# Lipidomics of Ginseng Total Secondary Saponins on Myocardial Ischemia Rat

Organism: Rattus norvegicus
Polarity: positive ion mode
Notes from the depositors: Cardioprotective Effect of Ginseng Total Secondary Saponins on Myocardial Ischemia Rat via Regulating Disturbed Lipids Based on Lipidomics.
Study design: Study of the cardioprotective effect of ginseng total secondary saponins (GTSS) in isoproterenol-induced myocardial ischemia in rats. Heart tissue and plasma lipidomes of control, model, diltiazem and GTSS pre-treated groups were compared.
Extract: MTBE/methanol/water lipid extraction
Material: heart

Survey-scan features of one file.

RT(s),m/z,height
774,788.539,4.9e4
775,789.654,4.2e4
776,788.615,6.7e6
776,812.603,4.5e4
777,759.637,1.2e6
779,811.668,7.4e5
779,814.631,4.6e5
780,785.652,8.3e5
780,548.539,7.6e4
781,636.556,3.6e5
781,566.551,2.1e5
781,784.584,4.3e4
782,824.652,6.4e4
782,769.556,4.5e4
782,783.572,4.2e4
782,746.569,8.9e5
782,592.566,1.1e5
782,866.663,9.3e4
782,840.648,7.8e4
782,776.616,7.1e4
782,758.568,7.0e4
783,686.571,2.7e5
783,760.585,1.1e5
783,761.653,1.1e5
783,792.553,3.7e4
784,802.631,2.3e5
784,772.585,6.6e4
785,748.621,2.5e5
785,638.571,1.1e5
786,773.652,4.4e5
787,680.479,1.8e6
787,723.511,1.5e5
788,663.453,8.7e5
788,799.668,4.6e5
788,731.490,7.8e4
791,688.586,1.3e5
791,662.571,2.5e6
791,667.526,2.7e5
791,645.544,1.2e5
791,683.500,1.1e5
791,610.184,8.4e4
792,790.632,1.5e5
793,816.647,2.1e5
793,946.718,1.4e5
794,612.556,1.8e6
794,617.511,1.6e5
794,633.485,8.3e4
794,648.628,6.3e4
794,813.631,2.3e4
795,577.519,1.2e5
796,638.571,5.2e5
797,787.668,2.4e6
797,813.683,2.3e6
797,842.662,7.5e4
797,761.588,2.7e4
799,758.569,3.2e4
800,594.582,2.2e5
800,646.613,2.5e5
800,664.586,5.0e4
801,620.597,1.7e5
801,602.587,4.9e4
801,648.592,4.6e4
803,690.602,7.4e4
804,815.702,3.6e4
805,789.685,3.1e4
805,719.540,2.6e4
807,400.842,4.0e4
807,809.622,2.3e4
808,801.683,1.6e6
808,827.699,1.1e5
808,823.666,1.1e5
808,680.582,6.8e4
808,608.597,5.4e4
808,706.597,4.0e4
809,744.551,2.0e4
809,769.555,1.5e4
810,620.561,8.7e4
811,744.592,6.6e5
811,727.565,1.1e5
811,749.547,6.7e4
811,765.521,4.5e4
812,634.613,1.4e5
812,974.750,1.3e5
812,616.603,3.9e4
812,894.695,3.4e4
812,640.586,3.3e4
812,818.662,2.2e4
815,684.202,9.2e4
816,870.694,5.1e4
816,650.645,2.1e4
817,841.715,6.6e4
817,407.849,6.2e4
818,815.699,2.4e6
818,837.681,1.7e5
820,622.613,2.7e5
820,644.595,4.9e4
820,648.628,4.7e5
820,630.618,8.8e4
820,604.602,5.8e4
821,844.680,1.4e5
821,670.610,7.7e4
825,682.597,5.1e4
825,708.612,4.4e4
825,650.644,3.8e4
825,809.621,3.0e4
825,787.668,1.3e4
825,769.556,1.2e4
826,679.511,7.4e4
826,596.561,2.4e4
826,817.718,1.9e4
826,403.233,1.4e4
826,696.538,1.1e4
827,792.553,2.0e4
827,680.480,1.0e4
828,622.576,1.6e5
828,627.532,5.0e4
829,829.715,1.6e5
829,643.506,5.2e4
830,636.628,2.1e5
830,848.631,4.0e4
830,662.644,2.9e4
830,793.599,2.6e4
830,810.624,1.0e4
831,618.618,5.0e4
831,658.610,4.0e4
833,846.694,1.8e4
835,872.709,1.4e4
840,834.587,8.1e4
841,840.686,1.2e5
841,927.662,2.7e4
842,817.610,2.5e5
842,813.719,3.2e4
842,812.653,7.9e6
842,795.628,7.7e5
842,406.327,2.4e5
842,650.644,1.9e5
842,863.665,1.2e5
842,632.634,5.3e4
842,406.334,3.8e4
842,813.699,3.4e4
842,813.822,2.8e4
844,645.487,3.1e4
845,833.584,1.5e5
845,814.577,9.6e4
845,701.494,8.6e4
845,841.689,7.3e4
851,768.553,1.4e4
854,664.659,3.4e4
854,686.641,1.1e4
856,403.233,1.7e4
856,425.214,1.1e4
856,696.537,1.1e4
857,968.770,1.4e4
858,718.537,2.0e4
862,533.527,1.7e4
865,764.675,1.8e4
865,918.752,1.7e4
865,816.706,2.2e4
865,630.618,1.8e4
866,678.675,1.4e4
866,945.773,1.3e4
867,842.722,1.8e4
868,894.754,7.2e4
868,868.739,2.9e4
868,915.683,1.5e4
868,899.709,1.2e4
869,964.900,1.6e4
870,944.769,2.6e4
870,927.661,1.7e4
874,696.537,1.6e4
877,885.673,8.2e4
877,901.646,6.3e4
877,908.749,4.5e4
877,931.727,2.1e4
877,880.757,1.0e4
878,970.786,1.8e4
879,880.717,1.3e6
879,863.691,8.9e4
879,440.358,3.0e4
880,894.754,5.7e4
883,786.600,3.3e4
883,922.775,2.4e4
884,810.600,5.0e4
884,782.569,3.3e4
887,920.769,1.3e5
887,792.707,6.2e4
887,766.691,3.3e4
888,844.738,2.4e5
888,818.722,1.2e5
888,946.784,7.4e4
890,845.741,1.5e5
891,896.769,7.9e5
891,870.754,4.8e5
891,917.698,3.7e4
891,901.725,3.0e4
891,891.682,2.5e4
891,813.657,1.5e4
894,893.772,7.4e4
895,972.801,2.3e4
896,690.617,3.8e4
902,858.753,4.7e4
902,760.584,1.7e4
902,832.737,1.6e4
902,787.603,1.1e4
903,884.770,2.7e4
903,901.724,2.0e4
903,917.698,1.5e4
904,718.537,1.2e4
905,780.707,1.8e4
906,922.785,1.7e5
907,811.603,2.2e4
907,975.821,1.5e4
909,806.724,1.0e4
911,948.800,4.6e4
913,794.723,3.8e4
913,851.710,2.5e4
914,846.754,6.1e5
914,820.738,2.5e5
914,893.698,5.7e4
914,872.733,3.3e4
914,867.683,2.4e4
915,899.750,2.5e4
916,872.769,1.1e6
916,877.725,6.1e4
916,436.385,2.6e4
917,904.743,3.2e4
918,872.705,2.4e4
918,872.812,1.3e4
919,872.746,3.7e4
920,898.785,9.2e5
920,848.760,5.6e4
920,894.702,5.0e4
920,919.714,4.1e4
920,926.817,3.0e4
920,903.740,5.5e4
921,795.726,1.2e4
922,920.718,3.3e4
925,906.259,1.6e4
926,810.600,2.3e4
930,950.817,4.6e4
931,860.769,6.0e4
931,834.754,3.6e4
931,926.805,2.5e4
933,886.785,4.4e4
933,808.738,2.0e4
933,811.603,1.3e4
934,924.801,1.3e5
934,935.820,6.4e4
934,701.493,2.1e4
936,945.730,1.5e4
936,940.774,1.2e4
943,853.725,5.6e4
945,880.744,5.3e4
945,869.698,4.8e4
946,848.769,9.2e5
947,796.739,5.2e4
947,874.722,1.6e4
948,895.714,6.0e4
948,575.503,2.5e4
948,848.734,2.2e4
949,874.785,1.5e6
949,900.800,9.7e5
949,822.754,1.9e5
949,879.740,7.9e4
949,437.392,3.4e4
949,424.385,2.4e4
949,905.678,2.4e4
950,906.760,3.0e4
953,905.756,5.1e4
954,921.730,3.8e4
957,927.820,4.3e4
958,952.832,4.0e4
959,931.772,1.3e4
964,810.753,2.1e4
965,862.785,4.8e4
965,836.769,3.1e4
965,914.817,1.3e4
965,888.801,5.4e4
967,926.816,5.7e4
967,837.773,1.8e4
967,810.600,1.3e4
968,403.232,1.3e4
968,909.730,1.2e4
968,696.538,1.0e4
981,927.660,1.2e4
982,897.730,8.3e4
982,855.741,5.4e4
982,872.718,2.9e4
982,905.679,2.5e4
982,980.278,2.4e4
983,876.800,1.2e6
983,850.785,7.1e5
983,902.816,6.3e5
983,824.770,2.0e5
983,679.511,1.0e5
983,792.595,9.5e4
983,881.756,8.9e4
983,928.832,5.9e4
983,809.622,2.9e4
983,924.748,2.9e4
983,438.400,2.9e4
984,871.715,3.0e4
984,577.519,2.0e4
984,425.393,1.5e4
985,902.861,1.1e4
986,905.824,2.1e4
987,930.849,1.4e4
988,793.599,3.7e4
988,907.772,4.8e4
988,923.746,4.4e4
991,954.849,1.1e4
993,403.233,1.4e4
1000,702.496,1.1e4
1001,890.816,3.4e4
1002,916.832,1.5e4
1002,810.599,1.2e4
1002,838.785,1.4e4
1003,864.801,2.6e4
1020,858.835,3.1e4
1020,931.851,2.7e4
1020,857.756,1.7e4
1022,909.788,3.2e4
1022,900.749,1.7e4
1022,905.680,1.6e4
1023,878.816,2.8e5
1023,930.848,3.2e4
1024,904.832,2.2e5
1024,852.801,1.3e5
1024,857.832,4.3e4
1024,883.772,3.8e4
1024,858.760,1.3e4
1025,899.746,3.6e4
1026,873.730,1.3e4
1027,925.761,2.9e4
1027,910.791,1.7e4
1037,862.822,1.1e4
1043,425.215,1.5e4
1043,1054.297,9.8e3
1044,892.832,1.1e4
1048,810.600,1.3e4
1051,413.266,1.1e4
1058,814.577,6.0e4
1058,403.233,2.1e4
1063,907.851,2.9e4
1063,932.864,1.8e4
1063,958.879,1.2e4
1066,906.848,5.1e4
1066,880.832,3.7e4
1066,908.854,1.0e4
1067,933.867,1.2e4
1100,425.214,1.6e4
1100,403.232,1.4e4
1111,1061.961,1.6e4
1139,403.232,1.3e4
1140,702.496,1.3e4
1141,696.536,1.0e4
1142,815.580,2.4e4
1142,425.214,1.6e4
1142,429.240,1.1e4
1148,403.232,1.3e4
1177,403.232,1.3e4
1184,702.496,1.3e4
1224,413.266,1.1e4
1232,441.188,1.6e4
1237,425.214,2.1e4
1237,403.233,1.6e4
1241,413.266,1.1e4
1282,403.233,1.3e4
1282,429.240,1.1e4
1320,429.240,1.1e4
1323,425.214,2.3e4
1343,413.266,1.5e4
